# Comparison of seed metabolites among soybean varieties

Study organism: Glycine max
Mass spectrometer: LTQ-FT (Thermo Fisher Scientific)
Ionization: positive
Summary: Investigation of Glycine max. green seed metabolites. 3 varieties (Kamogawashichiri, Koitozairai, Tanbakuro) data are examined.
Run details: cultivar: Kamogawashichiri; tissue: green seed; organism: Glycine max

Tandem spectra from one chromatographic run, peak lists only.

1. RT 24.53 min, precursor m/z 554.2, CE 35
large: [181.1 / 517.7 / 518.5 / 519.1 / 536.6]
small: [320.6 / 321.3 / 338.4 / 339.1 / 397.2 / 414.7 / 458.9 / 477.3 / 502.5 / 519.9 / 535.3 / 538.2 / 542.3]

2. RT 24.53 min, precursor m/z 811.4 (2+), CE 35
large: [666.2 / 680.1 / 681.1 / 722.6 / 728.2 / 736.4 / 737.1 / 787.9 / 788.7 / 1065.5 / 1164.6 / 1165.6 / 1221.6]
small: [738.0 / 794.0 / 994.5 / 1066.5 / 1166.6]

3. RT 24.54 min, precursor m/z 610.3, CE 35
large: [195.1 / 365.3 / 368.2 / 397.2 / 398.3 / 436.2 / 448.3 / 449.3 / 577.4]
small: [236.2 / 366.3 / 395.4 / 399.4 / 434.4 / 450.3 / 578.5 / 591.3 / 592.4]

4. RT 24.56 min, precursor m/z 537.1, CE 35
large: [181.1 / 321.1 / 397.1 / 518.3 / 519.0]
small: [199.1 / 217.0 / 251.2 / 279.0 / 287.2 / 289.2 / 327.1 / 339.1 / 394.3 / 414.9 / 477.1 / 501.0 / 507.5]

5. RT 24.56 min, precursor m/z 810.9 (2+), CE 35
large: [666.2 / 680.1 / 681.0 / 722.6 / 727.7 / 736.7 / 737.6 / 788.1 / 1065.5 / 1164.6 / 1165.5]
small: [671.7 / 735.9 / 793.2 / 1066.6 / 1166.6 / 1221.7 / 1222.7]

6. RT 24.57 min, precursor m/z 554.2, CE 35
large: [181.2 / 321.1 / 339.0 / 518.3 / 519.2 / 536.1 / 536.7]
small: [199.3 / 217.3 / 229.5 / 325.5 / 397.1 / 415.3 / 476.5 / 477.1 / 516.8 / 535.3 / 543.7]

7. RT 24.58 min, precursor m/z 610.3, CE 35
large: [195.2 / 365.3 / 397.2 / 398.4 / 436.2 / 448.3 / 449.3 / 577.3]
small: [174.1 / 224.2 / 236.1 / 366.3 / 368.4 / 395.4 / 399.4 / 437.2 / 578.4 / 592.3]

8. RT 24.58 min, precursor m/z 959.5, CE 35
large: [405.7 / 423.3 / 424.5 / 441.3 / 581.3 / 599.4]
small: [383.8 / 421.3 / 457.4 / 567.5 / 579.2 / 582.4 / 598.2 / 600.4 / 603.1 / 616.8 / 707.6 / 939.4]

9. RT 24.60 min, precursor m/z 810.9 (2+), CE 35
large: [666.0 / 666.6 / 679.9 / 680.5 / 722.4 / 727.8 / 736.4 / 737.1 / 788.1 / 793.2 / 1065.6 / 1164.6 / 1165.6 / 1221.5]
small: [723.1 / 728.7 / 789.1 / 1222.7]

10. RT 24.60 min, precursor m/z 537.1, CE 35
large: [181.0 / 321.1 / 339.0 / 397.2 / 518.4 / 519.0]
small: [198.3 / 199.1 / 279.1 / 287.3 / 289.2 / 355.1 / 415.2 / 449.2 / 459.1 / 477.1 / 501.0 / 517.8]

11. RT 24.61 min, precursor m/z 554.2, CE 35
large: [181.1 / 321.2 / 339.1 / 518.0 / 518.8 / 536.3 / 536.9]
small: [199.2 / 338.4 / 397.1 / 414.4 / 415.2 / 460.9 / 466.2 / 476.6 / 477.3 / 517.4 / 527.8]

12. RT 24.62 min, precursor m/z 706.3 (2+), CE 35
large: [991.1 / 1123.0]
small: [265.2 / 288.9 / 421.0 / 450.3 / 539.5 / 540.4 / 557.2 / 558.2 / 575.4 / 649.0 / 651.7 / 686.3 / 829.2 / 961.3 / 992.2 / 1123.8]

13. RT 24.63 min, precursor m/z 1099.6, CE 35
large: [419.4 / 437.3 / 455.1 / 595.3 / 612.8 / 613.4 / 630.8 / 631.4 / 793.1 / 811.3 / 937.1 / 966.4]
small: [365.2 / 379.3 / 407.2 / 577.5 / 775.1 / 830.1]

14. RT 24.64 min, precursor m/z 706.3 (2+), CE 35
large: [557.3 / 686.3 / 991.1 / 1123.1]
small: [288.8 / 311.1 / 322.2 / 403.2 / 421.0 / 459.4 / 526.0 / 539.3 / 558.3 / 649.1 / 687.4 / 829.1 / 973.1 / 992.1]

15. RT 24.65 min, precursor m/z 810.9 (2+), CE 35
large: [679.8 / 680.5 / 722.7 / 736.6 / 737.6 / 788.5 / 1164.5 / 1165.6]
small: [665.9 / 666.6 / 681.5 / 727.9 / 787.8 / 793.5 / 994.5 / 1065.5 / 1221.6 / 1222.6]

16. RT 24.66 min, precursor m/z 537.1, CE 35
large: [181.1 / 321.1 / 397.2 / 519.0]
small: [251.1 / 287.3 / 289.2 / 338.7 / 339.3 / 415.0 / 458.5 / 468.5 / 470.2 / 477.3 / 482.0 / 504.2 / 517.6 / 520.2]

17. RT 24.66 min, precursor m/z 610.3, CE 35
large: [195.1 / 365.3 / 368.3 / 397.3 / 398.3 / 436.2 / 448.3 / 449.3 / 577.3]
small: [236.2 / 366.3 / 395.3 / 396.4 / 399.2 / 450.3 / 578.4 / 591.4 / 592.4]

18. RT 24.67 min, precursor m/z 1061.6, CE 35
large: [381.5 / 421.4 / 437.1 / 439.3 / 517.2 / 579.3 / 597.5 / 615.3 / 747.0 / 752.8 / 765.0 / 783.2 / 810.4 / 898.4 / 911.2 / 967.0 / 981.0 / 998.6]

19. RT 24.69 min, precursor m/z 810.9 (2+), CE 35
large: [666.1 / 680.1 / 681.1 / 722.6 / 736.6 / 737.6 / 788.1 / 1065.6 / 1164.6 / 1221.6]
small: [667.1 / 727.7 / 789.0 / 792.8 / 793.8 / 1066.5 / 1165.6 / 1222.6]

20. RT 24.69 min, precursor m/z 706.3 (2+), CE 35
large: [539.4 / 557.2 / 558.3 / 575.3 / 686.5 / 688.3 / 991.2 / 992.2 / 1123.2]
small: [322.1 / 365.3 / 559.5 / 576.3 / 598.3 / 631.3 / 649.0 / 828.9 / 990.5]

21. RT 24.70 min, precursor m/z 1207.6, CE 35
large: [405.4 / 423.3 / 441.3 / 581.5 / 582.7 / 599.2 / 617.4 / 671.3 / 847.2 / 848.2 / 1045.0 / 1089.3 / 1102.4 / 1106.1]
small: [644.9 / 808.1 / 811.4 / 958.6]

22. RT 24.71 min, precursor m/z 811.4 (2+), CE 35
large: [666.1 / 680.1 / 722.6 / 736.6 / 737.5 / 788.3 / 1164.6 / 1165.6]
small: [680.9 / 681.5 / 723.6 / 727.7 / 789.0 / 793.4 / 1065.6 / 1166.7 / 1221.7 / 1222.7]

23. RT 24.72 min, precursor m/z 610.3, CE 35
large: [195.1 / 365.2 / 368.3 / 397.2 / 398.3 / 436.1 / 448.3 / 449.3 / 577.4]
small: [174.1 / 236.3 / 366.3 / 395.4 / 399.3 / 450.3 / 578.4 / 591.4 / 592.4]

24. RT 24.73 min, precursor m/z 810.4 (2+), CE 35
large: [666.6 / 679.9 / 680.6 / 722.8 / 736.6 / 737.6 / 788.2 / 1164.6]
small: [665.9 / 727.8 / 789.2 / 793.6 / 1065.6 / 1066.5 / 1165.6 / 1166.6 / 1221.6 / 1222.6]

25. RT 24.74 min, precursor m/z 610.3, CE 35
large: [195.2 / 397.3 / 398.3 / 436.3 / 448.3 / 449.3 / 577.4]
small: [174.1 / 192.2 / 236.3 / 365.4 / 366.4 / 368.3 / 399.4 / 404.3 / 437.2 / 450.3 / 578.4]

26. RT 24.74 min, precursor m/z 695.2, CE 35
large: [245.1 / 433.1 / 533.0 / 551.3 / 569.1]
small: [227.2 / 263.2 / 289.1 / 386.9 / 403.3 / 407.0 / 415.2 / 434.0 / 514.9 / 570.0 / 621.8 / 658.9 / 676.2]

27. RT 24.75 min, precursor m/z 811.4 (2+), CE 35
large: [666.1 / 679.8 / 680.5 / 722.7 / 736.6 / 737.6 / 787.9 / 788.6 / 1164.6 / 1165.6]
small: [667.2 / 681.5 / 727.8 / 793.5 / 1065.6 / 1066.6 / 1221.6 / 1222.6]

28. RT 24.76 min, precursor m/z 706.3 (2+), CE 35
large: [459.4 / 539.5 / 557.4 / 558.4 / 575.3 / 686.4 / 991.1]
small: [289.0 / 322.2 / 363.3 / 540.7 / 559.5 / 570.5 / 576.4 / 595.4 / 657.2 / 687.4 / 688.6]

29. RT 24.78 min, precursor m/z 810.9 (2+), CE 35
large: [666.1 / 680.1 / 681.0 / 722.7 / 736.6 / 737.4 / 788.1 / 1164.6 / 1165.6]
small: [727.7 / 738.1 / 793.3 / 794.1 / 994.7 / 1065.6 / 1166.6 / 1221.6 / 1222.7]

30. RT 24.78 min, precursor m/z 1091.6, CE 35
large: [405.3 / 423.5 / 441.3 / 555.3 / 573.2 / 581.3 / 599.3 / 713.3 / 731.4 / 748.6 / 767.0 / 929.3]
small: [351.1 / 383.4 / 563.5 / 582.3 / 695.6 / 749.3]
